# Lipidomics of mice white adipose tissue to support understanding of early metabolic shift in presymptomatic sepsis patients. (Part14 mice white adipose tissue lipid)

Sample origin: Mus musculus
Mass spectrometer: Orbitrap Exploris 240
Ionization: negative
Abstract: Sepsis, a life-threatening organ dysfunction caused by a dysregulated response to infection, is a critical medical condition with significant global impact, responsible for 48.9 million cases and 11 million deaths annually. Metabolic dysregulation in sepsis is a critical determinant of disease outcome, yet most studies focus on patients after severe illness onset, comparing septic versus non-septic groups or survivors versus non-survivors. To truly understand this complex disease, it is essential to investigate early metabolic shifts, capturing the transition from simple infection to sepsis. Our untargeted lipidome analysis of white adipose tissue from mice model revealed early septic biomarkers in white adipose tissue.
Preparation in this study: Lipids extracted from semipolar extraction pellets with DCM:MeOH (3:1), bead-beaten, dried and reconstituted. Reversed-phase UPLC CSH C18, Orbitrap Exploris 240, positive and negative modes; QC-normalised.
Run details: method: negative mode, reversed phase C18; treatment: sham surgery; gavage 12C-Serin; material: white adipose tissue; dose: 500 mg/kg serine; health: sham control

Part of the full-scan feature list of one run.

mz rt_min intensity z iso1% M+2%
721.964 3.12 3.1e5 - - -
658.098 3.12 2.7e5 - - -
518.142 3.13 2.1e6 - - -
520.139 3.13 1.9e6 1 19 33
781.094 3.13 4.2e5 1 54 81
808.114 3.13 3.3e5 - - -
890.038 3.13 3.2e5 1 62 -
482.166 3.15 2.9e6 1 24 66
701.074 3.15 5.7e5 1 61 47
717.105 3.16 3.0e6 1 66 49
447.063 3.16 7.7e5 1 45 29
579.070 3.16 3.5e5 - - -
975.449 3.16 2.9e5 1 88 -
661.165 3.16 2.7e5 1 65 -
772.453 3.17 1.0e6 1 36 -
288.936 3.17 4.8e5 - - -
225.008 3.17 4.5e5 - - -
762.426 3.17 3.6e5 1 50 -
378.918 3.17 3.0e5 - - -
457.298 3.17 2.9e5 - - -
941.049 3.17 2.9e5 1 63 63
508.282 3.17 2.8e5 - - -
311.169 3.18 3.1e6 1 19 -
731.066 3.18 3.0e6 - - -
732.066 3.18 2.3e6 1 70 31
339.200 3.18 1.9e6 1 23 -
421.226 3.18 1.8e6 1 22 -
281.249 3.18 1.6e6 1 22 -
791.582 3.18 1.4e6 1 39 -
297.153 3.18 1.3e6 1 18 -
457.226 3.18 9.3e5 1 36 -
821.115 3.18 9.2e5 - - -
822.117 3.18 8.4e5 1 70 37
265.148 3.18 7.8e5 1 15 -
625.166 3.18 7.6e5 1 65 40
277.184 3.18 7.3e5 1 19 -
403.306 3.18 6.3e5 - - -
235.926 3.18 5.7e5 - - -
803.105 3.18 5.4e5 1 69 52
843.490 3.18 5.0e5 - - -
1470.181 3.18 4.8e5 1 62 -
293.179 3.18 4.7e5 - - -
309.174 3.18 4.6e5 - - -
841.489 3.18 4.2e5 1 58 -
677.138 3.18 4.1e5 - - -
523.252 3.18 3.7e5 - - -
840.488 3.18 3.7e5 - - -
353.200 3.18 3.3e5 - - -
639.556 3.18 3.2e5 - - -
609.152 3.18 3.2e5 - - -
301.023 3.18 3.2e5 - - -
248.900 3.18 3.1e5 - - -
781.555 3.18 2.8e5 - - -
790.586 3.18 2.7e5 - - -
473.270 3.19 2.5e6 1 22 6
371.066 3.19 2.5e6 1 27 19
502.223 3.19 1.6e6 1 28 -
381.174 3.19 8.7e5 1 23 -
242.943 3.19 7.5e5 - - -
291.200 3.19 7.1e5 - - -
249.978 3.19 6.5e5 - - -
570.211 3.19 5.6e5 1 31 -
417.071 3.19 4.5e5 - - -
305.216 3.19 4.5e5 - - -
700.168 3.19 4.2e5 - - -
582.049 3.19 4.0e5 - - -
445.275 3.19 3.8e5 - - -
440.889 3.19 3.6e5 - - -
739.566 3.19 3.2e5 1 49 -
653.089 3.19 3.1e5 - - -
310.931 3.19 3.0e5 - - -
472.177 3.19 2.8e5 - - -
808.572 3.20 1.1e6 1 55 -
492.195 3.20 8.9e5 1 32 40
581.048 3.20 5.7e5 - - -
632.181 3.20 5.5e5 1 29 -
816.021 3.20 4.5e5 1 79 69
597.079 3.21 3.1e6 1 59 40
299.026 3.21 2.5e6 - - -
519.104 3.21 1.1e6 1 41 -
357.013 3.21 7.0e5 - - -
777.072 3.21 6.9e5 1 64 57
300.026 3.21 5.2e5 - - -
707.076 3.21 4.8e5 1 58 -
859.459 3.21 3.3e5 - - -
669.120 3.22 7.8e5 - - -
631.078 3.22 6.1e5 - - -
881.083 3.22 5.6e5 1 86 66
444.087 3.22 4.5e5 - - -
442.090 3.22 4.4e5 - - -
520.140 3.23 2.4e6 - - -
518.142 3.23 2.1e6 1 29 -
785.092 3.23 9.4e5 1 59 43
522.135 3.23 7.1e5 - - -
805.993 3.23 3.8e5 - - -
665.137 3.24 1.9e6 - - -
684.060 3.24 9.6e5 - - -
670.119 3.24 5.9e5 - - -
757.075 3.24 5.9e5 - - -
463.095 3.25 2.8e6 1 37 27
589.070 3.25 1.7e6 1 39 -
704.016 3.25 1.6e6 1 40 -
594.123 3.25 1.6e6 1 50 -
449.044 3.25 6.4e5 - - -
676.026 3.25 4.4e5 - - -
639.128 3.25 3.9e5 - - -
450.043 3.25 3.3e5 - - -
593.122 3.26 2.4e6 - - -
1200.193 3.26 1.7e6 - - -
1277.185 3.26 1.5e6 1 105 51
1276.186 3.26 1.1e6 - - -
203.074 3.26 1.1e6 - - -
201.071 3.26 6.6e5 - - -
699.108 3.26 6.0e5 - - -
227.495 3.26 5.0e5 - - -
1275.199 3.26 4.5e5 - - -
203.087 3.27 2.5e6 - - -
1201.188 3.27 2.1e6 1 98 61
1162.164 3.27 5.5e5 - - -
1237.173 3.27 3.8e5 - - -
637.129 3.27 3.3e5 - - -
491.090 3.29 2.5e6 1 29 15
513.072 3.29 9.2e5 - - -
730.039 3.29 7.2e5 - - -
635.131 3.29 5.8e5 - - -
618.057 3.29 3.6e5 - - -
623.109 3.29 3.2e5 - - -
663.995 3.30 3.0e6 1 40 23
607.137 3.30 1.5e6 1 50 40
658.004 3.30 8.2e5 - - -
463.114 3.30 7.5e5 - - -
683.006 3.30 6.8e5 1 48 -
720.011 3.30 6.3e5 1 69 72
625.030 3.30 5.9e5 1 58 -
509.119 3.30 4.9e5 - - -
606.140 3.30 4.7e5 - - -
619.058 3.30 3.2e5 - - -
227.491 3.30 3.2e5 - - -
595.100 3.31 1.9e6 - - -
598.130 3.31 1.3e6 1 56 45
1199.205 3.31 1.2e6 - - -
668.033 3.31 1.2e6 1 56 -
1198.206 3.31 1.0e6 - - -
597.102 3.31 7.1e5 - - -
848.058 3.31 6.2e5 - - -
678.062 3.31 6.0e5 - - -
850.056 3.31 6.0e5 - - -
849.058 3.31 5.8e5 - - -
693.034 3.31 5.6e5 1 56 -
657.067 3.31 4.3e5 - - -
298.047 3.31 3.8e5 - - -
830.135 3.31 3.4e5 - - -
745.117 3.32 1.6e6 1 67 50
649.130 3.32 1.0e6 - - -
645.131 3.32 6.8e5 1 54 -
656.068 3.32 4.8e5 - - -
829.133 3.32 3.2e5 - - -
729.123 3.32 3.2e5 - - -
734.018 3.33 2.3e6 1 68 98
754.076 3.33 1.3e6 - - -
738.015 3.33 1.1e6 - - -
748.045 3.33 8.4e5 - - -
880.011 3.33 3.7e5 - - -
881.012 3.33 3.4e5 - - -
740.015 3.33 3.0e5 - - -
744.047 3.34 3.1e6 1 60 68
771.992 3.34 2.8e5 1 72 49
956.010 3.35 9.7e5 1 81 97
947.979 3.35 8.2e5 1 62 47
945.981 3.35 7.1e5 1 60 -
756.075 3.35 6.1e5 - - -
966.040 3.35 4.8e5 1 80 59
706.004 3.35 3.6e5 1 66 86
777.072 3.35 3.0e5 1 58 67
641.107 3.36 2.1e6 1 51 38
821.115 3.36 2.0e6 1 76 64
935.109 3.36 1.2e6 1 73 82
803.105 3.36 1.0e6 1 72 64
859.089 3.36 6.2e5 1 59 57
697.108 3.36 6.0e5 1 52 -
757.075 3.36 5.5e5 1 42 62
857.093 3.36 4.6e5 - - -
858.090 3.36 4.2e5 - - -
884.112 3.36 3.9e5 - - -
885.113 3.36 3.7e5 1 58 40
716.033 3.36 3.2e5 1 57 54
785.092 3.37 2.8e6 1 53 -
795.964 3.37 2.0e6 1 59 107
787.069 3.37 1.9e6 1 73 61
805.992 3.37 1.7e6 1 65 81
707.076 3.37 1.5e6 1 52 66
833.073 3.37 6.2e5 1 68 42
734.097 3.37 5.7e5 - - -
735.097 3.37 4.5e5 1 70 34
843.967 3.37 4.4e5 1 54 41
841.969 3.37 4.0e5 1 65 -
689.974 3.37 3.7e5 1 47 84
831.940 3.37 3.5e5 1 60 109
1396.118 3.37 3.2e5 1 137 -
835.936 3.37 2.7e5 - - -
